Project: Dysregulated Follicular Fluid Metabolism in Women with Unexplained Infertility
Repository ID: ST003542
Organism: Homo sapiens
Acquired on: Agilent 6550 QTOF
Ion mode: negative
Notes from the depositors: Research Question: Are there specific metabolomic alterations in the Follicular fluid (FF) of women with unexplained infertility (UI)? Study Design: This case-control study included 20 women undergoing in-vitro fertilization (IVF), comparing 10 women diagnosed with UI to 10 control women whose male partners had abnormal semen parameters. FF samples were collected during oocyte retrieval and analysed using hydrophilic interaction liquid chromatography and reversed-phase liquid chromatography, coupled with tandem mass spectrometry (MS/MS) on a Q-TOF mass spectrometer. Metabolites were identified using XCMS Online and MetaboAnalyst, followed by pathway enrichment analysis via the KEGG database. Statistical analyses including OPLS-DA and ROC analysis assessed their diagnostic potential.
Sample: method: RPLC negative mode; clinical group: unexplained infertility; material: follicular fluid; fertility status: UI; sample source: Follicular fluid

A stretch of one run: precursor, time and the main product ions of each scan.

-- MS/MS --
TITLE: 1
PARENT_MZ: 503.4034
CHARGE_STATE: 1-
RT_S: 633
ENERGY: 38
[279.2289, 1.000]
[281.2426, 0.904]
[487.4099, 0.256]
[485.3896, 0.166]
[443.4185, 0.159]
[224.0649, 0.149]
[282.2467, 0.132]
[152.9915, 0.108]
[280.2292, 0.104]
[488.4108, 0.100]

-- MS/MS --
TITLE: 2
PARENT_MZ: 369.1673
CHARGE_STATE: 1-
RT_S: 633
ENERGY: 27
[369.1679, 1.000]
[266.9841, 0.064]
[311.1632, 0.058]
[279.9745, 0.057]
[323.3253, 0.050]
[290.9809, 0.049]
[302.9767, 0.047]
[328.9753, 0.046]
[116.9861, 0.045]
[232.9767, 0.044]

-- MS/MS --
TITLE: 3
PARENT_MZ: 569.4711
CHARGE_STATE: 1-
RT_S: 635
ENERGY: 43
[315.2479, 1.000]
[225.2178, 0.596]
[271.2226, 0.563]
[297.2408, 0.393]
[569.4694, 0.293]
[316.2530, 0.279]
[295.2205, 0.253]
[253.2127, 0.244]
[284.2593, 0.216]
[551.4565, 0.181]

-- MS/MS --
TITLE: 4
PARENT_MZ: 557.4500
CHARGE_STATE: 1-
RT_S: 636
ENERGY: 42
[283.2589, 1.000]
[281.2430, 0.111]
[284.2632, 0.101]
[224.0649, 0.092]
[539.4381, 0.076]
[282.2477, 0.073]
[168.0400, 0.073]
[497.4648, 0.072]
[541.4523, 0.060]
[495.4535, 0.048]

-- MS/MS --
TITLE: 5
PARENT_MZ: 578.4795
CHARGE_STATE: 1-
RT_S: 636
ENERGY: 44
[561.4782, 1.000]
[560.4641, 0.600]
[578.4773, 0.568]
[303.2255, 0.534]
[517.4882, 0.528]
[279.2266, 0.442]
[297.2352, 0.397]
[298.2408, 0.330]
[516.4763, 0.288]
[305.2452, 0.269]

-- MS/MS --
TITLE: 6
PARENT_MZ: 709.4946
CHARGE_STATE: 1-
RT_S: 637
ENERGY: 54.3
[168.0394, 1.000]
[169.0420, 0.070]
[659.5016, 0.040]
[255.2266, 0.018]
[225.0110, 0.014]
[421.2736, 0.014]
[170.0446, 0.012]
[336.9901, 0.011]
[660.5027, 0.011]

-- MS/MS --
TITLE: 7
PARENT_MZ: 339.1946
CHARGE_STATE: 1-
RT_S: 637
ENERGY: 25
[339.1939, 1.000]
[183.0076, 0.433]
[184.0178, 0.116]
[116.0696, 0.114]
[216.9797, 0.091]
[198.0321, 0.086]
[298.9824, 0.079]
[143.1041, 0.078]
[170.9854, 0.073]
[254.9762, 0.070]

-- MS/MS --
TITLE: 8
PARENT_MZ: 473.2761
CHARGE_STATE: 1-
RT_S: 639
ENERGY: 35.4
[473.2762, 1.000]
[205.1548, 0.104]
[457.2422, 0.043]
[267.1101, 0.032]
[458.2550, 0.030]
[228.9849, 0.017]
[459.2456, 0.017]
[429.3685, 0.016]
[124.9934, 0.012]
[264.9849, 0.012]

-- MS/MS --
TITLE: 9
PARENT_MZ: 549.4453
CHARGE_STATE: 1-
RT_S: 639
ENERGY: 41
[271.2234, 1.000]
[225.2175, 0.839]
[507.4708, 0.514]
[533.4501, 0.480]
[279.2278, 0.399]
[297.2392, 0.391]
[295.2218, 0.365]
[272.2263, 0.269]
[253.2137, 0.196]
[534.4536, 0.160]

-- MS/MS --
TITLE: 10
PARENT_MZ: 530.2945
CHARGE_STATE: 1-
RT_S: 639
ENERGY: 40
[255.2279, 1.000]
[256.2318, 0.172]
[224.0641, 0.058]
[152.9924, 0.048]
[513.4207, 0.031]
[168.0370, 0.025]
[515.4410, 0.024]
[469.4344, 0.020]
[242.0701, 0.016]
[514.4266, 0.013]

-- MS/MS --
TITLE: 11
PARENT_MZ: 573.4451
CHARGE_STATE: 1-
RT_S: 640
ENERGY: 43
[295.2225, 1.000]
[297.2384, 0.995]
[279.2269, 0.596]
[277.2133, 0.558]
[559.4626, 0.373]
[251.2326, 0.341]
[557.4496, 0.279]
[171.0995, 0.251]
[515.4767, 0.214]
[281.2422, 0.140]

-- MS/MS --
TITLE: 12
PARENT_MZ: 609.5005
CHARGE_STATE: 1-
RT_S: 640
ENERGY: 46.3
[517.4558, 1.000]
[519.4694, 0.849]
[537.4795, 0.437]
[518.4584, 0.391]
[535.4617, 0.365]
[520.4734, 0.297]
[538.4832, 0.193]
[536.4687, 0.184]
[491.4743, 0.154]
[297.2377, 0.133]

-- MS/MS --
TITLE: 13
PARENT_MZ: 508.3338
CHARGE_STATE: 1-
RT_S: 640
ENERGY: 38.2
[283.2594, 1.000]
[284.2629, 0.261]
[224.0649, 0.121]
[491.4353, 0.065]
[168.0388, 0.064]
[447.4491, 0.050]
[139.0345, 0.038]
[490.4303, 0.033]
[374.9644, 0.030]
[242.9785, 0.029]

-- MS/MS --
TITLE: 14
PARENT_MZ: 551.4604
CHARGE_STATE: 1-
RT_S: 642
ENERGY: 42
[279.2296, 1.000]
[225.2190, 0.966]
[271.2234, 0.720]
[507.4703, 0.507]
[551.4586, 0.448]
[297.2354, 0.364]
[533.4418, 0.240]
[272.2277, 0.232]
[253.2106, 0.222]
[508.4682, 0.211]

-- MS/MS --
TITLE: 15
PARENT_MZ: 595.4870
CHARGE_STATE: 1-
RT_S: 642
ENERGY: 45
[315.2484, 1.000]
[297.2382, 0.729]
[279.2267, 0.574]
[316.2482, 0.403]
[577.4717, 0.245]
[171.0961, 0.213]
[313.2323, 0.205]
[595.4825, 0.203]
[251.2333, 0.202]
[280.2317, 0.193]

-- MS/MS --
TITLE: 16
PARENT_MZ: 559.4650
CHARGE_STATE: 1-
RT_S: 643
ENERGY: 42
[283.2593, 1.000]
[541.4545, 0.494]
[497.4610, 0.491]
[284.2628, 0.329]
[559.4639, 0.307]
[542.4567, 0.225]
[543.4625, 0.208]
[195.1344, 0.184]
[499.4748, 0.156]
[181.1186, 0.135]

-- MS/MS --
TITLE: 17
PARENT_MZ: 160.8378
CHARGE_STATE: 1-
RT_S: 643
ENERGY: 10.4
[160.8395, 1.000]
[144.9844, 0.828]
[113.0012, 0.647]
[119.0112, 0.623]
[133.0090, 0.543]
[120.9768, 0.378]
[118.0246, 0.304]
[132.9879, 0.253]

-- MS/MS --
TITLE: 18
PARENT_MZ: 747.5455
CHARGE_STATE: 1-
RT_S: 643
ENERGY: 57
[168.0391, 1.000]
[169.0414, 0.051]
[122.9796, 0.027]
[687.5310, 0.024]
[130.0137, 0.015]
[436.9665, 0.012]
[170.0446, 0.011]
[688.5413, 0.010]
[296.0154, 0.010]

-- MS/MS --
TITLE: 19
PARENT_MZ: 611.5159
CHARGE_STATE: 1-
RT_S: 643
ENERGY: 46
[519.4703, 1.000]
[537.4781, 0.376]
[520.4731, 0.337]
[538.4843, 0.220]
[521.4753, 0.088]
[297.2369, 0.074]
[279.2292, 0.055]
[519.3805, 0.043]
[475.4857, 0.039]
[539.4823, 0.031]

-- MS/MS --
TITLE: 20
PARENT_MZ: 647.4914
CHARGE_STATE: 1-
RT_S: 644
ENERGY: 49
[519.4701, 1.000]
[537.4809, 0.873]
[538.4836, 0.328]
[520.4751, 0.325]
[535.4655, 0.135]
[517.4530, 0.133]
[539.4872, 0.074]
[518.4515, 0.064]
[521.4760, 0.062]
[475.4787, 0.056]

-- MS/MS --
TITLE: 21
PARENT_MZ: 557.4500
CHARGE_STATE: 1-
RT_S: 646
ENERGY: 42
[283.2586, 1.000]
[539.4385, 0.307]
[541.4539, 0.277]
[284.2599, 0.178]
[224.0653, 0.174]
[497.4633, 0.174]
[495.4491, 0.140]
[498.4708, 0.129]
[540.4407, 0.127]
[542.4577, 0.127]

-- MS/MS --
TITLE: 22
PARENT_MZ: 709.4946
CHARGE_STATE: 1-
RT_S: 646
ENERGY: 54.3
[168.0390, 1.000]
[169.0415, 0.048]
[659.4888, 0.015]
[660.5074, 0.013]
[170.0434, 0.011]
[256.2268, 0.011]

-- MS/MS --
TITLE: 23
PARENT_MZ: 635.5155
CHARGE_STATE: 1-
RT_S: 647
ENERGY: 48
[545.4856, 1.000]
[563.4956, 0.569]
[543.4687, 0.428]
[546.4873, 0.339]
[564.4985, 0.300]
[561.4808, 0.287]
[544.4745, 0.251]
[562.4844, 0.144]
[519.4703, 0.137]
[519.5012, 0.073]

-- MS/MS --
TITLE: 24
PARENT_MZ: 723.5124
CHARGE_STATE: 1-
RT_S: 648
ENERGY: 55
[168.0392, 1.000]
[279.2288, 0.054]
[673.5168, 0.037]
[140.0073, 0.034]
[304.2256, 0.030]
[169.0394, 0.027]
[303.2308, 0.019]
[674.5230, 0.018]
[343.2455, 0.017]
[162.9756, 0.016]

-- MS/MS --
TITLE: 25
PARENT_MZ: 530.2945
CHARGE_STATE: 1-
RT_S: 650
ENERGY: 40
[255.2278, 1.000]
[256.2317, 0.177]
[224.0641, 0.075]
[168.0399, 0.039]
[302.9814, 0.021]
[152.9929, 0.020]
[257.2310, 0.017]
[305.2467, 0.016]
[515.4424, 0.015]
[195.1321, 0.012]

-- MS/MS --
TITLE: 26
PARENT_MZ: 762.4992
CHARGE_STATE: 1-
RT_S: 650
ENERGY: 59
[168.0394, 1.000]
[255.2273, 0.694]
[279.2280, 0.252]
[140.0088, 0.229]
[303.2285, 0.196]
[196.0319, 0.160]
[253.2118, 0.137]
[281.2412, 0.129]
[280.2297, 0.090]
[256.2272, 0.083]

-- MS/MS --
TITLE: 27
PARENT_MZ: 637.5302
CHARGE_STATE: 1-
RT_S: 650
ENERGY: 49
[545.4846, 1.000]
[563.4933, 0.489]
[546.4865, 0.378]
[564.4975, 0.246]
[547.5007, 0.107]
[565.5072, 0.097]
[563.4012, 0.094]
[501.4952, 0.083]
[520.5042, 0.079]
[519.4732, 0.079]

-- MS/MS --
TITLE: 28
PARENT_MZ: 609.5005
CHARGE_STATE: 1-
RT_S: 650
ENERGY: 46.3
[519.4705, 1.000]
[537.4801, 0.583]
[520.4732, 0.394]
[538.4822, 0.206]
[517.4537, 0.174]
[535.4648, 0.114]
[475.4799, 0.064]
[493.4894, 0.049]
[518.4568, 0.042]
[536.4670, 0.041]

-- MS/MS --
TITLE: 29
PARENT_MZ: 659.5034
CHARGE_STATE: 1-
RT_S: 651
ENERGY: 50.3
[168.0394, 1.000]
[140.0076, 0.122]
[169.0413, 0.117]
[168.0166, 0.106]
[126.9025, 0.091]
[533.4440, 0.048]
[283.2508, 0.043]
[551.4584, 0.034]
[108.9766, 0.032]
[659.5029, 0.031]

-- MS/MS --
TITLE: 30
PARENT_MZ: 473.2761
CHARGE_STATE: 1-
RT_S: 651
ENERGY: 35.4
[473.2744, 1.000]
[205.1537, 0.163]
[279.2276, 0.074]
[457.2452, 0.044]
[206.1575, 0.041]
[459.1971, 0.032]
[303.9759, 0.031]
[196.0320, 0.029]
[458.2476, 0.028]
[281.9771, 0.026]

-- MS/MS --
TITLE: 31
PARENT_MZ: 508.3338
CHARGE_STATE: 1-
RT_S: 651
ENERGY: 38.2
[283.2579, 1.000]
[284.2619, 0.277]
[168.0389, 0.158]
[152.9920, 0.123]
[491.4329, 0.085]
[224.0679, 0.073]
[140.9834, 0.049]
[241.0004, 0.049]
[447.4318, 0.049]
[450.9606, 0.042]

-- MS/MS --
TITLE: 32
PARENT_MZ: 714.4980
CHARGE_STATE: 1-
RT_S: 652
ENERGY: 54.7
[279.2271, 1.000]
[255.2276, 0.548]
[281.2400, 0.377]
[168.0392, 0.210]
[280.2305, 0.207]
[140.0073, 0.198]
[256.2292, 0.181]
[282.2451, 0.089]
[121.9976, 0.062]
[253.2088, 0.060]

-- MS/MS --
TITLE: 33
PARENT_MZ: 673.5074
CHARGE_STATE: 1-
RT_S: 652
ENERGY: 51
[545.4852, 1.000]
[563.4929, 0.715]
[168.0402, 0.428]
[564.4977, 0.409]
[546.4866, 0.382]
[501.4967, 0.119]
[547.4963, 0.119]
[562.4856, 0.092]
[565.5042, 0.092]
[519.5052, 0.067]

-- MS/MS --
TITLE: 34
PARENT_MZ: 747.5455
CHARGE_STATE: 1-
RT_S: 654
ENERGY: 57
[168.0384, 1.000]
[169.0431, 0.067]
[687.5388, 0.039]
[279.2280, 0.034]
[140.0073, 0.026]
[381.2737, 0.021]
[163.0707, 0.019]
[260.2437, 0.019]
[134.9470, 0.017]
[303.2292, 0.016]

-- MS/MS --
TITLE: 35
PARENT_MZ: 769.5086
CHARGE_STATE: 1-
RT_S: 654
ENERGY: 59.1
[168.0393, 1.000]
[255.2267, 0.167]
[279.2263, 0.167]
[285.2189, 0.161]
[179.1395, 0.123]
[331.2216, 0.115]
[375.9741, 0.088]
[283.2591, 0.085]
[109.0628, 0.084]
[685.5099, 0.083]

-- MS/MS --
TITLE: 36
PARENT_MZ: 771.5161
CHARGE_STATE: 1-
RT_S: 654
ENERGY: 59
[168.0390, 1.000]
[227.1968, 0.185]
[279.2271, 0.147]
[714.5544, 0.081]
[165.9865, 0.062]
[111.0815, 0.054]
[327.2269, 0.051]
[402.2381, 0.040]
[214.9743, 0.038]
[169.0414, 0.038]

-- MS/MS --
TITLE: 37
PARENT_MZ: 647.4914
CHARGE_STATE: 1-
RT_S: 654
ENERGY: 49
[519.4714, 1.000]
[537.4808, 0.874]
[538.4832, 0.456]
[520.4749, 0.299]
[535.4645, 0.097]
[475.4790, 0.093]
[522.4855, 0.057]
[521.4780, 0.056]
[493.4828, 0.054]
[625.7120, 0.052]

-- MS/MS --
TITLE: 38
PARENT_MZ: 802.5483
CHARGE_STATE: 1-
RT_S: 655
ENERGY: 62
[279.2278, 1.000]
[255.2282, 0.397]
[280.2313, 0.181]
[256.2322, 0.114]
[281.2377, 0.082]
[168.0379, 0.072]
[102.9545, 0.047]
[224.0655, 0.031]
[253.2147, 0.024]
[257.2272, 0.023]

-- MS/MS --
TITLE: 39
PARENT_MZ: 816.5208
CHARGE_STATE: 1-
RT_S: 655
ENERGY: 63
[255.2277, 1.000]
[279.2274, 0.839]
[303.2260, 0.495]
[256.2312, 0.231]
[224.0646, 0.199]
[168.0388, 0.192]
[280.2317, 0.191]
[305.2400, 0.142]
[281.2426, 0.135]
[304.2290, 0.111]

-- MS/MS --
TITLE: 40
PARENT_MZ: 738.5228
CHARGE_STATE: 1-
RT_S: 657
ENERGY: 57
[168.0394, 1.000]
[279.2283, 0.173]
[255.2262, 0.117]
[140.0081, 0.106]
[169.0423, 0.103]
[281.2414, 0.084]
[303.2281, 0.069]
[196.0328, 0.049]
[256.2294, 0.041]
[688.5329, 0.038]

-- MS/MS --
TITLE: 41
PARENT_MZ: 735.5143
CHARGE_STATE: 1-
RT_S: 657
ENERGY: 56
[168.0396, 1.000]
[255.2269, 0.031]
[169.0427, 0.028]
[687.5328, 0.025]
[303.2283, 0.021]
[279.2287, 0.011]
[140.0091, 0.011]
[688.5376, 0.010]

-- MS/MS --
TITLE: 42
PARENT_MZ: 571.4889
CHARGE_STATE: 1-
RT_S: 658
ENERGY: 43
[192.9841, 1.000]
[297.2327, 0.661]
[346.9839, 0.610]
[305.9766, 0.571]
[306.9761, 0.562]
[522.3807, 0.540]
[267.7922, 0.519]
[358.9874, 0.515]
[520.4655, 0.508]
[511.4838, 0.490]

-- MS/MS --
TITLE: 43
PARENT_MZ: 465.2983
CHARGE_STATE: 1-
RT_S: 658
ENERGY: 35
[465.2977, 1.000]
[337.1712, 0.073]
[351.1940, 0.067]
[168.0388, 0.055]
[296.9624, 0.035]
[147.0971, 0.032]
[228.1902, 0.029]
[421.3917, 0.025]
[446.9553, 0.025]
[284.9826, 0.025]

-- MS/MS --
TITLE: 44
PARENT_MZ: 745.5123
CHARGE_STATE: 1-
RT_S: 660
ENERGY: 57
[168.0391, 1.000]
[303.2277, 0.052]
[169.0429, 0.046]
[168.0115, 0.039]
[115.0730, 0.038]
[122.9821, 0.037]
[279.2276, 0.030]
[140.0099, 0.029]
[687.5395, 0.026]
[688.5343, 0.025]

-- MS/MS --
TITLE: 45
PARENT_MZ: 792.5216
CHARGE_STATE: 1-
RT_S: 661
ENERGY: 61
[279.2273, 1.000]
[255.2274, 0.523]
[280.2304, 0.226]
[281.2412, 0.106]
[256.2303, 0.101]
[168.0395, 0.092]
[224.0632, 0.052]
[282.2437, 0.028]
[257.2295, 0.023]
[283.2592, 0.021]

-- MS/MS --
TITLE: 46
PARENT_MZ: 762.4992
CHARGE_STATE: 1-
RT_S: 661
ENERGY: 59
[168.0390, 1.000]
[255.2283, 0.910]
[303.2268, 0.407]
[283.2563, 0.339]
[140.0090, 0.333]
[281.2427, 0.319]
[196.0331, 0.210]
[279.2274, 0.207]
[227.1961, 0.119]
[152.9914, 0.096]

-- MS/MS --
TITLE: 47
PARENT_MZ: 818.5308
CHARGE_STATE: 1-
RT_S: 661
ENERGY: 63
[255.2263, 1.000]
[279.2283, 0.618]
[305.2431, 0.461]
[281.2409, 0.226]
[303.2263, 0.200]
[256.2319, 0.184]
[306.2437, 0.176]
[280.2314, 0.157]
[168.0390, 0.120]
[224.0655, 0.120]

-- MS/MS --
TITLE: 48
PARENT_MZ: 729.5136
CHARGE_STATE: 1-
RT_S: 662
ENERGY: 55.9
[168.0376, 1.000]
[279.2237, 0.263]
[115.0737, 0.254]
[281.2360, 0.163]
[269.2424, 0.130]
[637.5178, 0.126]
[280.2316, 0.117]
[570.4492, 0.115]
[569.4445, 0.113]
[379.9912, 0.110]

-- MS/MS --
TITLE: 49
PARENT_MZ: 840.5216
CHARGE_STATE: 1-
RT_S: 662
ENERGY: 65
[255.2267, 1.000]
[279.2267, 0.536]
[303.2268, 0.429]
[281.2422, 0.366]
[168.0388, 0.301]
[280.2322, 0.199]
[224.0638, 0.180]
[256.2304, 0.127]
[152.9930, 0.096]
[329.2407, 0.090]

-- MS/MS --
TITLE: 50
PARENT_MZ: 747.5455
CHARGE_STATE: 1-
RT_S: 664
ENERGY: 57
[168.0396, 1.000]
[303.2280, 0.126]
[140.0087, 0.101]
[196.0311, 0.043]
[331.2562, 0.038]
[169.0403, 0.037]
[446.3011, 0.033]
[179.0302, 0.029]
[281.2398, 0.025]
[267.2654, 0.024]

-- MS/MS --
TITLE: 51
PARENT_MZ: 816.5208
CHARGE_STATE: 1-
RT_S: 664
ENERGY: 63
[255.2272, 1.000]
[279.2282, 0.630]
[303.2279, 0.439]
[305.2415, 0.201]
[256.2304, 0.136]
[304.2318, 0.110]
[224.0662, 0.109]
[168.0386, 0.092]
[281.2407, 0.080]
[255.1854, 0.077]

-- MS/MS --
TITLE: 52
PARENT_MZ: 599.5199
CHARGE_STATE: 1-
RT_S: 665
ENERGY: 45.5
[332.9984, 1.000]
[169.0086, 0.913]
[185.1116, 0.905]
[267.0131, 0.853]
[317.9787, 0.826]
[298.9819, 0.807]
[240.9830, 0.798]
[385.0070, 0.772]
[130.0571, 0.748]
[380.9730, 0.737]

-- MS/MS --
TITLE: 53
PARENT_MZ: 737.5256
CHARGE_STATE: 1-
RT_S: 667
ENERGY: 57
[168.0390, 1.000]
[279.2288, 0.110]
[152.9914, 0.096]
[255.2273, 0.053]
[303.2270, 0.050]
[169.0436, 0.041]
[280.2329, 0.035]
[687.5337, 0.035]
[281.2401, 0.028]
[169.0328, 0.020]

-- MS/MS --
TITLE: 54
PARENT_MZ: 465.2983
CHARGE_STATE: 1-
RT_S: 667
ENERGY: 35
[465.2972, 1.000]
[310.1513, 0.040]
[152.9941, 0.039]
[337.1758, 0.036]
[316.9709, 0.035]
[388.9734, 0.033]
[111.0040, 0.031]
[340.9759, 0.031]
[256.9802, 0.029]
[315.9848, 0.029]

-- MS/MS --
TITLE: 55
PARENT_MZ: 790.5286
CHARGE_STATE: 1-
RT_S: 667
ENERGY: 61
[279.2276, 1.000]
[255.2275, 0.491]
[280.2305, 0.156]
[283.2571, 0.153]
[168.0388, 0.068]
[281.2414, 0.061]
[256.2314, 0.054]
[140.0076, 0.053]
[224.0663, 0.042]
[196.0338, 0.028]

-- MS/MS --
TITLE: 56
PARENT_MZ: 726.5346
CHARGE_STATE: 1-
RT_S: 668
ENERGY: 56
[279.2282, 1.000]
[281.2430, 0.409]
[280.2321, 0.183]
[140.0092, 0.153]
[196.0326, 0.080]
[282.2473, 0.076]
[267.2622, 0.066]
[152.9895, 0.039]
[255.2169, 0.032]
[308.2583, 0.025]

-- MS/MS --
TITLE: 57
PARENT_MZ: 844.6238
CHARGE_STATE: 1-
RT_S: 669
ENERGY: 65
[283.2577, 1.000]
[305.2436, 0.855]
[168.0394, 0.732]
[279.2286, 0.614]
[255.2260, 0.534]
[281.2416, 0.499]
[303.2273, 0.464]
[284.2610, 0.376]
[304.2289, 0.249]
[282.2414, 0.248]

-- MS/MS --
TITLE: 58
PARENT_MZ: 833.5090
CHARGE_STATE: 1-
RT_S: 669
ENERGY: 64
[255.2274, 1.000]
[279.2278, 0.677]
[241.0067, 0.359]
[152.9921, 0.260]
[281.2430, 0.209]
[280.2305, 0.152]
[256.2304, 0.132]
[222.9970, 0.112]
[259.0173, 0.076]
[283.2581, 0.067]

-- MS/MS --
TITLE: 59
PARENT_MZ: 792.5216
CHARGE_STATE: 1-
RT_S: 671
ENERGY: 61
[279.2279, 1.000]
[255.2274, 0.621]
[281.2426, 0.252]
[280.2305, 0.217]
[283.2574, 0.096]
[256.2296, 0.076]
[152.9928, 0.070]
[168.0391, 0.068]
[284.2628, 0.057]
[282.2439, 0.044]

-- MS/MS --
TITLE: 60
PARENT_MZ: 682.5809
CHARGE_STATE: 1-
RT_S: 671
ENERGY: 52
[196.9930, 1.000]
[425.0145, 0.777]
[362.9907, 0.759]
[480.9856, 0.683]
[184.9791, 0.677]
[402.9825, 0.644]
[352.9760, 0.620]
[396.0004, 0.617]
[393.2908, 0.596]
[456.2579, 0.570]

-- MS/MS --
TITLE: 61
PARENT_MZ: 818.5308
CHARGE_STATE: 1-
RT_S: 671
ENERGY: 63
[279.2275, 1.000]
[255.2276, 0.974]
[305.2433, 0.855]
[281.2440, 0.339]
[256.2300, 0.259]
[168.0392, 0.227]
[306.2433, 0.187]
[303.2254, 0.157]
[280.2291, 0.144]
[283.2581, 0.117]

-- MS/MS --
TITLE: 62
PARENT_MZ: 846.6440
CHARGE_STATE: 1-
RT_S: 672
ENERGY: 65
[255.2267, 1.000]
[279.2288, 0.619]
[168.0398, 0.393]
[305.2426, 0.365]
[283.2565, 0.291]
[269.2426, 0.288]
[303.2321, 0.257]
[152.9887, 0.244]
[304.2318, 0.174]
[281.2408, 0.130]

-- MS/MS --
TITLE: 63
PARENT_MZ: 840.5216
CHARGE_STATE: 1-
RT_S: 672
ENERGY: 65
[255.2274, 1.000]
[303.2272, 0.556]
[168.0388, 0.445]
[224.0645, 0.374]
[281.2420, 0.334]
[279.2281, 0.297]
[256.2287, 0.284]
[283.2559, 0.182]
[304.2316, 0.156]
[152.9919, 0.146]

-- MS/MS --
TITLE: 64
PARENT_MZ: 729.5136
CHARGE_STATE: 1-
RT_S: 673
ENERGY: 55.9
[281.2438, 1.000]
[255.2296, 0.494]
[282.2451, 0.410]
[168.0387, 0.280]
[152.9931, 0.212]
[256.2292, 0.190]
[196.0338, 0.168]
[253.2064, 0.155]
[140.0007, 0.153]
[618.4153, 0.143]

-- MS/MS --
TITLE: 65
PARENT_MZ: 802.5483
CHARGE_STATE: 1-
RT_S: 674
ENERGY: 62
[279.2274, 1.000]
[255.2269, 0.486]
[281.2426, 0.244]
[280.2293, 0.134]
[168.0368, 0.095]
[256.2305, 0.069]
[282.2475, 0.038]
[152.9941, 0.028]
[224.0637, 0.024]
[259.2355, 0.021]

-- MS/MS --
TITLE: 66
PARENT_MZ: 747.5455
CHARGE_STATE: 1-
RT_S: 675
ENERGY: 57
[168.0389, 1.000]
[281.2411, 0.109]
[169.0430, 0.068]
[255.2285, 0.064]
[196.0286, 0.055]
[303.2263, 0.051]
[304.2338, 0.036]
[153.0899, 0.027]
[140.0026, 0.026]
[282.2431, 0.025]

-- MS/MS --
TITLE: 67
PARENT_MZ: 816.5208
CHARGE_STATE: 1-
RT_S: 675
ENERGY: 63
[255.2273, 1.000]
[305.2418, 0.458]
[279.2275, 0.446]
[303.2266, 0.437]
[168.0375, 0.206]
[224.0652, 0.178]
[256.2317, 0.162]
[306.2448, 0.120]
[281.2400, 0.102]
[152.9919, 0.092]

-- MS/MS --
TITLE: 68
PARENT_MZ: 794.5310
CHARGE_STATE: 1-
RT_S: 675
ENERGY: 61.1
[279.2276, 1.000]
[281.2419, 0.802]
[255.2273, 0.660]
[280.2317, 0.340]
[256.2301, 0.240]
[282.2459, 0.237]
[152.9921, 0.181]
[168.0389, 0.162]
[283.2614, 0.148]
[331.2518, 0.073]

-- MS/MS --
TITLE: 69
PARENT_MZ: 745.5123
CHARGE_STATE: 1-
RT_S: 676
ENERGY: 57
[168.0389, 1.000]
[281.2422, 0.137]
[255.2278, 0.081]
[169.0426, 0.051]
[279.2283, 0.048]
[282.2442, 0.044]
[256.2296, 0.038]
[687.5359, 0.033]
[283.2564, 0.028]
[152.9912, 0.022]

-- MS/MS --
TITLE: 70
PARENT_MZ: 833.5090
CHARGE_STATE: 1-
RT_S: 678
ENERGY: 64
[255.2280, 1.000]
[241.0070, 0.497]
[281.2432, 0.486]
[279.2273, 0.477]
[152.9923, 0.347]
[256.2302, 0.157]
[253.2125, 0.140]
[283.2562, 0.094]
[280.2308, 0.089]
[222.9975, 0.082]

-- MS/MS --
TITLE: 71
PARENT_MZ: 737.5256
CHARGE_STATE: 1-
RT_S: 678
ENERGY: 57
[168.0391, 1.000]
[279.2291, 0.193]
[152.9912, 0.097]
[169.0425, 0.086]
[255.2267, 0.056]
[687.5414, 0.050]
[303.2263, 0.048]
[280.2250, 0.024]
[281.2423, 0.019]
[253.2112, 0.019]

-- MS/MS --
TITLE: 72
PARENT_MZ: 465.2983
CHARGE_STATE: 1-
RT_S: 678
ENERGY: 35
[465.2991, 1.000]
[382.9825, 0.081]
[216.9846, 0.068]
[338.9820, 0.058]
[252.9828, 0.052]
[241.0013, 0.050]
[314.9768, 0.050]
[113.0880, 0.049]
[254.9644, 0.049]
[279.9549, 0.047]

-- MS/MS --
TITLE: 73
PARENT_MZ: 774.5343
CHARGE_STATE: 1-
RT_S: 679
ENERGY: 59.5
[168.0397, 1.000]
[279.2267, 0.651]
[281.2417, 0.598]
[255.2283, 0.346]
[253.2123, 0.321]
[282.2444, 0.230]
[283.2579, 0.224]
[152.9917, 0.163]
[280.2309, 0.140]
[140.0085, 0.137]

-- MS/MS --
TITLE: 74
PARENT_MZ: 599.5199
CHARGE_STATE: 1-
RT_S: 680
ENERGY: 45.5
[376.9802, 1.000]
[128.9911, 0.548]
[326.9788, 0.537]
[240.9725, 0.509]
[280.9884, 0.504]
[279.3446, 0.501]
[273.0890, 0.496]
[288.9874, 0.495]
[146.9697, 0.494]
[192.9528, 0.492]

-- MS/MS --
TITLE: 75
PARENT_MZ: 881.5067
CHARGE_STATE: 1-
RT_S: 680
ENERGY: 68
[283.2591, 1.000]
[241.0068, 0.646]
[303.2273, 0.459]
[152.9920, 0.339]
[281.2427, 0.144]
[222.9964, 0.097]
[255.2277, 0.085]
[259.0168, 0.058]
[259.2381, 0.057]
[297.0323, 0.033]

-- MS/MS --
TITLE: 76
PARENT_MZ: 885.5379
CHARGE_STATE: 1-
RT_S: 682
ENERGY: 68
[283.2595, 1.000]
[241.0074, 0.558]
[303.2280, 0.297]
[152.9923, 0.292]
[284.2613, 0.152]
[222.9974, 0.111]
[304.2307, 0.076]
[305.2433, 0.065]
[259.0169, 0.039]
[242.0108, 0.035]

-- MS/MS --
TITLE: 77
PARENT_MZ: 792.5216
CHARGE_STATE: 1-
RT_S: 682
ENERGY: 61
[279.2278, 1.000]
[255.2272, 0.429]
[281.2423, 0.386]
[280.2315, 0.198]
[256.2313, 0.126]
[168.0385, 0.115]
[282.2467, 0.081]
[283.2581, 0.052]
[224.0654, 0.027]
[303.2267, 0.024]

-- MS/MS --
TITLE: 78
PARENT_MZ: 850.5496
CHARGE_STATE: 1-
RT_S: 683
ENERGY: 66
[255.2280, 1.000]
[281.2431, 0.403]
[168.0390, 0.305]
[283.2569, 0.304]
[303.2281, 0.261]
[224.0647, 0.141]
[256.2302, 0.127]
[282.2462, 0.106]
[329.2455, 0.105]
[305.2408, 0.078]

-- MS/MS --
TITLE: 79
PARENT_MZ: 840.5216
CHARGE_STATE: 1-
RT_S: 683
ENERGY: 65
[255.2276, 1.000]
[168.0393, 0.335]
[303.2274, 0.334]
[283.2582, 0.238]
[281.2410, 0.231]
[256.2306, 0.209]
[279.2282, 0.178]
[224.0648, 0.150]
[305.2416, 0.110]
[269.2426, 0.082]

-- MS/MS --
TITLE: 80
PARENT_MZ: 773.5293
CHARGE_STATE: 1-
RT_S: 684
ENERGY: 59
[168.0387, 1.000]
[281.2433, 0.908]
[283.2586, 0.342]
[279.2260, 0.288]
[152.9915, 0.182]
[282.2453, 0.158]
[253.2121, 0.095]
[280.2284, 0.093]
[255.2272, 0.084]
[307.2569, 0.077]

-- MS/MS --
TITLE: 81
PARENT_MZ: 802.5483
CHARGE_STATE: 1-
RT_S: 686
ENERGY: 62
[279.2285, 1.000]
[281.2433, 0.765]
[255.2284, 0.765]
[280.2311, 0.340]
[256.2307, 0.121]
[168.0370, 0.115]
[282.2463, 0.077]
[224.0618, 0.058]
[303.2285, 0.050]
[256.2115, 0.040]

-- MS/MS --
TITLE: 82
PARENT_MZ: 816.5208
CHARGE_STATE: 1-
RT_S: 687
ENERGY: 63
[255.2283, 1.000]
[305.2425, 0.712]
[279.2267, 0.439]
[303.2261, 0.325]
[168.0389, 0.216]
[281.2423, 0.156]
[256.2320, 0.124]
[306.2430, 0.097]
[283.2547, 0.070]
[304.2316, 0.069]

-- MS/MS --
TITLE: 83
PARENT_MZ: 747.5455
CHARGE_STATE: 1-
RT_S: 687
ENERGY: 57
[168.0388, 1.000]
[281.2439, 0.166]
[255.2256, 0.149]
[282.2468, 0.077]
[152.9897, 0.071]
[283.2586, 0.069]
[303.2298, 0.057]
[169.0424, 0.050]
[687.5358, 0.049]
[122.9809, 0.030]

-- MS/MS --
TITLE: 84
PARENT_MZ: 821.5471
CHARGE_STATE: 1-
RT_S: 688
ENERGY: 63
[279.2270, 1.000]
[283.2582, 0.562]
[280.2309, 0.458]
[281.2440, 0.454]
[255.2275, 0.237]
[284.2629, 0.186]
[168.0397, 0.164]
[282.2447, 0.159]
[256.2294, 0.133]
[306.2464, 0.114]

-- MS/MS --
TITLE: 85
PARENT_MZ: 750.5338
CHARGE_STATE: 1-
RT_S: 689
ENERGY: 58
[303.2289, 1.000]
[168.0381, 0.908]
[255.2259, 0.694]
[305.2439, 0.470]
[279.2280, 0.451]
[260.2397, 0.296]
[254.2153, 0.288]
[169.0428, 0.257]
[285.2154, 0.253]
[256.2275, 0.237]

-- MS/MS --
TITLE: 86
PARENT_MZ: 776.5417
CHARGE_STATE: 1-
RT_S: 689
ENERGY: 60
[255.2273, 1.000]
[279.2267, 0.654]
[168.0392, 0.586]
[281.2421, 0.264]
[256.2310, 0.173]
[280.2325, 0.136]
[282.2455, 0.110]
[303.2283, 0.103]
[283.2580, 0.090]
[253.2108, 0.081]

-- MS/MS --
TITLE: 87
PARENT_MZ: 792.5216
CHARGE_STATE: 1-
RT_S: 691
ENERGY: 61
[279.2279, 1.000]
[281.2430, 0.856]
[255.2276, 0.803]
[280.2298, 0.178]
[168.0388, 0.141]
[282.2460, 0.093]
[256.2301, 0.079]
[224.0650, 0.055]
[279.1718, 0.028]
[283.2575, 0.025]

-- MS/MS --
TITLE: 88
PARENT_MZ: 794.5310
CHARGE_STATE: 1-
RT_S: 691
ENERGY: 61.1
[281.2430, 1.000]
[255.2273, 0.468]
[279.2258, 0.252]
[282.2463, 0.172]
[168.0393, 0.116]
[280.2303, 0.074]
[283.2561, 0.074]
[256.2314, 0.066]
[224.0632, 0.061]
[152.9908, 0.027]

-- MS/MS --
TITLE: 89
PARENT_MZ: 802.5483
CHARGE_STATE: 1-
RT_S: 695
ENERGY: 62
[281.2434, 1.000]
[255.2281, 0.664]
[279.2270, 0.472]
[282.2451, 0.158]
[168.0374, 0.154]
[280.2312, 0.119]
[256.2307, 0.098]
[224.0630, 0.035]
[305.2408, 0.024]
[155.1042, 0.019]

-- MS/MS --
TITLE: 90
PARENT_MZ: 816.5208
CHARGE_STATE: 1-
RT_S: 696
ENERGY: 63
[279.2273, 1.000]
[255.2277, 0.909]
[305.2427, 0.867]
[168.0388, 0.444]
[283.2595, 0.228]
[281.2424, 0.219]
[306.2457, 0.186]
[224.0631, 0.166]
[256.2307, 0.148]
[303.2267, 0.132]

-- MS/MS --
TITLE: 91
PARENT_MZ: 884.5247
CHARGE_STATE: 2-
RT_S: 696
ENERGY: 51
[283.2594, 1.000]
[303.2278, 0.768]
[241.0072, 0.730]
[152.9920, 0.275]
[304.2305, 0.148]
[284.2624, 0.144]
[419.2501, 0.129]
[222.9965, 0.126]
[305.2424, 0.112]
[581.3012, 0.095]

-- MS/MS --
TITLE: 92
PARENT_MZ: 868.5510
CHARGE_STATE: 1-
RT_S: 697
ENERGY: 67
[283.2580, 1.000]
[284.2622, 0.216]
[168.0382, 0.209]
[329.2424, 0.173]
[224.0639, 0.145]
[269.2430, 0.123]
[303.2291, 0.114]
[241.0081, 0.098]
[281.2425, 0.086]
[152.9916, 0.081]

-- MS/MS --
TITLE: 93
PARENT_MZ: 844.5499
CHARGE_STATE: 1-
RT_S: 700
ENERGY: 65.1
[283.2579, 1.000]
[305.2419, 0.748]
[168.0394, 0.568]
[303.2275, 0.307]
[284.2614, 0.188]
[306.2463, 0.154]
[304.2321, 0.108]
[224.0632, 0.095]
[255.2261, 0.068]
[281.2408, 0.066]

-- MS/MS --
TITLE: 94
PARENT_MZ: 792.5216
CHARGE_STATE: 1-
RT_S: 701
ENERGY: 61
[281.2435, 1.000]
[255.2273, 0.597]
[279.2274, 0.388]
[168.0386, 0.214]
[282.2462, 0.131]
[280.2301, 0.096]
[256.2309, 0.085]
[283.2575, 0.069]
[224.0616, 0.068]
[305.2416, 0.023]

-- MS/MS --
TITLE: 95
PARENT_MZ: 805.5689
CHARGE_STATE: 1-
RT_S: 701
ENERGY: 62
[281.2433, 1.000]
[282.2455, 0.738]
[255.2280, 0.563]
[168.0386, 0.311]
[256.2292, 0.274]
[283.2541, 0.202]
[224.0651, 0.128]
[281.1933, 0.121]
[169.0435, 0.090]
[279.2238, 0.082]

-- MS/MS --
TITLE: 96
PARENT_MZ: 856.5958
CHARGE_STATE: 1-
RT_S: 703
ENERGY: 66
[305.2423, 1.000]
[283.2583, 0.846]
[168.0392, 0.777]
[306.2474, 0.206]
[284.2621, 0.204]
[255.2253, 0.121]
[303.2264, 0.112]
[152.9910, 0.086]
[304.2316, 0.080]
[224.0641, 0.073]

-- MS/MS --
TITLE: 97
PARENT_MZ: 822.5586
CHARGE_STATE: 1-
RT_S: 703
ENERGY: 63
[279.2268, 1.000]
[283.2579, 0.772]
[281.2420, 0.700]
[280.2302, 0.310]
[284.2604, 0.235]
[168.0384, 0.181]
[282.2457, 0.144]
[224.0624, 0.121]
[255.2269, 0.112]
[307.2591, 0.045]

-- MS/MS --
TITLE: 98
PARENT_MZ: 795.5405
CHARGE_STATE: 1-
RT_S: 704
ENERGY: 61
[281.2430, 1.000]
[255.2269, 0.605]
[282.2456, 0.485]
[168.0384, 0.309]
[256.2304, 0.269]
[283.2584, 0.258]
[224.0650, 0.114]
[279.2273, 0.103]
[305.2393, 0.086]
[284.2582, 0.075]

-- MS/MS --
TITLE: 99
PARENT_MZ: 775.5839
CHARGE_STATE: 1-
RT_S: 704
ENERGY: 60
[168.0393, 1.000]
[255.2283, 0.760]
[279.2264, 0.164]
[281.2425, 0.145]
[122.9817, 0.063]
[224.0651, 0.056]
[256.2239, 0.035]
[290.2881, 0.034]
[170.0446, 0.034]
[279.1937, 0.031]

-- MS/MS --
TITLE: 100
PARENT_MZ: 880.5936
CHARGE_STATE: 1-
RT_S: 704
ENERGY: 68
[283.2586, 1.000]
[331.2591, 0.382]
[284.2630, 0.205]
[281.2449, 0.159]
[168.0361, 0.149]
[332.2640, 0.118]
[329.2450, 0.117]
[303.2265, 0.098]
[224.0598, 0.098]
[152.9901, 0.093]

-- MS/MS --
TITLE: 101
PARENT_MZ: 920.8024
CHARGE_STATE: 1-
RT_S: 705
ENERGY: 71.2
[112.9818, 1.000]
[244.9778, 0.562]
[283.2454, 0.558]
[555.9640, 0.499]
[407.0078, 0.438]
[303.2272, 0.386]
[323.1791, 0.330]
[204.0366, 0.324]
[635.9570, 0.259]
[336.9833, 0.255]

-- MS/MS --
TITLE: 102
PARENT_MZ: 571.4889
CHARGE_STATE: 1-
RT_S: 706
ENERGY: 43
[276.9871, 1.000]
[189.0109, 0.896]
[186.9965, 0.789]
[368.9851, 0.727]
[350.9842, 0.673]
[230.9654, 0.666]
[252.9989, 0.660]
[346.9835, 0.646]
[298.9700, 0.624]
[165.0907, 0.590]

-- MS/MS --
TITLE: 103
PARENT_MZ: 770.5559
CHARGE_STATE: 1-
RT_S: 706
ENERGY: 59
[279.2273, 1.000]
[283.2578, 0.816]
[168.0400, 0.655]
[281.2422, 0.468]
[280.2317, 0.283]
[255.2265, 0.220]
[256.2303, 0.217]
[284.2618, 0.108]
[282.2476, 0.092]
[283.2119, 0.082]

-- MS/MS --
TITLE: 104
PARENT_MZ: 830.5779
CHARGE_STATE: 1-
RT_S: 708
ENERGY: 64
[279.2275, 1.000]
[283.2583, 0.646]
[281.2425, 0.478]
[168.0386, 0.313]
[280.2305, 0.303]
[284.2623, 0.165]
[282.2477, 0.097]
[255.2271, 0.077]
[224.0641, 0.050]
[169.0441, 0.037]

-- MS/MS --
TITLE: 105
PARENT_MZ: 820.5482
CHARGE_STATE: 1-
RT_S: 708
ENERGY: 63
[279.2277, 1.000]
[283.2584, 0.577]
[281.2420, 0.417]
[168.0394, 0.252]
[280.2304, 0.207]
[224.0635, 0.102]
[284.2619, 0.096]
[282.2463, 0.081]
[255.2277, 0.032]
[305.2396, 0.028]

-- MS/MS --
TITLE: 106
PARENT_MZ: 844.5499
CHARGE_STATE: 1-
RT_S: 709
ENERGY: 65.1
[168.0385, 1.000]
[283.2581, 0.926]
[305.2429, 0.763]
[303.2267, 0.230]
[284.2599, 0.124]
[306.2456, 0.105]
[169.0436, 0.069]
[304.2302, 0.068]
[224.0639, 0.067]
[281.2443, 0.038]

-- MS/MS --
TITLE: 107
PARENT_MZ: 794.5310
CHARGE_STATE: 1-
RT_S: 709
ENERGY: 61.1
[281.2429, 1.000]
[255.2271, 0.755]
[168.0390, 0.537]
[282.2462, 0.269]
[283.2574, 0.256]
[256.2301, 0.145]
[279.2253, 0.112]
[284.2623, 0.077]
[305.2435, 0.076]
[280.2344, 0.058]

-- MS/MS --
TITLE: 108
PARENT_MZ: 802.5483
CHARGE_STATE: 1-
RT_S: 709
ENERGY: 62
[281.2424, 1.000]
[255.2275, 0.656]
[168.0384, 0.370]
[279.2273, 0.320]
[282.2462, 0.185]
[280.2298, 0.090]
[224.0638, 0.079]
[256.2310, 0.076]
[283.2560, 0.062]
[169.0423, 0.032]

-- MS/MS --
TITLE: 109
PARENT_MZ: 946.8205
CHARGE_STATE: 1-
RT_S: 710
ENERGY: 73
[438.9892, 1.000]
[105.9956, 0.896]
[425.9824, 0.753]
[146.9866, 0.750]
[283.2122, 0.743]
[240.9779, 0.726]
[748.9646, 0.670]
[517.0240, 0.661]
[677.9970, 0.641]
[378.9602, 0.633]

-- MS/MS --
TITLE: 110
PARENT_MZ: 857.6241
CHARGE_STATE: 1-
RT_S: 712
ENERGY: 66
[168.0389, 1.000]
[283.2586, 0.184]
[305.2412, 0.167]
[279.2265, 0.129]
[306.2451, 0.103]
[307.2575, 0.100]
[241.0078, 0.055]
[169.0430, 0.050]
[284.2596, 0.043]
[152.9892, 0.028]

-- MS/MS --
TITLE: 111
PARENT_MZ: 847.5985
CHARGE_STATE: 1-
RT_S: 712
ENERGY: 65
[168.0392, 1.000]
[305.2422, 0.252]
[283.2586, 0.232]
[306.2468, 0.113]
[284.2618, 0.079]
[169.0415, 0.054]
[307.2566, 0.051]
[255.2283, 0.029]
[224.0636, 0.023]
[308.2611, 0.021]

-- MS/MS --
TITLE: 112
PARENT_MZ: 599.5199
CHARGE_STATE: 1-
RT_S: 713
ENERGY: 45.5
[102.9528, 1.000]
[147.0037, 0.719]
[318.9687, 0.667]
[407.9748, 0.659]
[276.9811, 0.634]
[404.9745, 0.614]
[495.9616, 0.612]
[401.9855, 0.605]
[460.9499, 0.590]
[178.0136, 0.583]

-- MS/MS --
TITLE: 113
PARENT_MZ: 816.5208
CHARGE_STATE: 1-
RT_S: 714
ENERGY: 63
[168.0389, 1.000]
[279.2270, 0.543]
[283.2588, 0.218]
[255.2276, 0.199]
[305.2430, 0.144]
[281.2430, 0.106]
[303.2265, 0.049]
[224.0636, 0.048]
[769.6113, 0.034]
[256.2317, 0.033]

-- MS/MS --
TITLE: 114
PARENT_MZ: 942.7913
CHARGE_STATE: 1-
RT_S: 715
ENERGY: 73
[645.9634, 1.000]
[114.9864, 0.937]
[526.9694, 0.909]
[224.9931, 0.862]
[402.9757, 0.852]
[550.9843, 0.811]
[566.9556, 0.801]
[460.9546, 0.782]
[557.9850, 0.777]
[219.0317, 0.768]

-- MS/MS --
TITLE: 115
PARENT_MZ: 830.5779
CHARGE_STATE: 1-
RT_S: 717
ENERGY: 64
[168.0389, 1.000]
[279.2281, 0.718]
[281.2417, 0.608]
[283.2580, 0.544]
[284.2602, 0.144]
[280.2292, 0.122]
[169.0422, 0.101]
[282.2451, 0.078]
[224.0650, 0.060]
[255.2255, 0.056]

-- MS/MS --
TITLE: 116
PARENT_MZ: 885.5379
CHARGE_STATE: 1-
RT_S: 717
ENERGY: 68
[283.2576, 1.000]
[241.0063, 0.652]
[152.9918, 0.272]
[303.2262, 0.255]
[284.2628, 0.246]
[305.2426, 0.186]
[222.9953, 0.105]
[304.2327, 0.080]
[259.0174, 0.043]
[306.2471, 0.036]

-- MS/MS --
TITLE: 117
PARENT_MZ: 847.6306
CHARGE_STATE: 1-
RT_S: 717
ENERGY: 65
[168.0384, 1.000]
[305.2418, 0.092]
[306.2455, 0.057]
[283.2579, 0.055]
[307.2577, 0.037]
[279.2234, 0.026]
[284.2627, 0.025]
[169.0407, 0.021]
[308.2617, 0.012]
[152.9896, 0.012]

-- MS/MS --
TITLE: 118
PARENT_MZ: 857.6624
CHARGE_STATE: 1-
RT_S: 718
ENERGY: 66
[168.0394, 1.000]
[283.2579, 0.074]
[305.2458, 0.065]
[279.2258, 0.062]
[307.2583, 0.057]
[169.0405, 0.047]
[241.0062, 0.038]
[255.2259, 0.036]
[309.2735, 0.034]
[284.2635, 0.028]
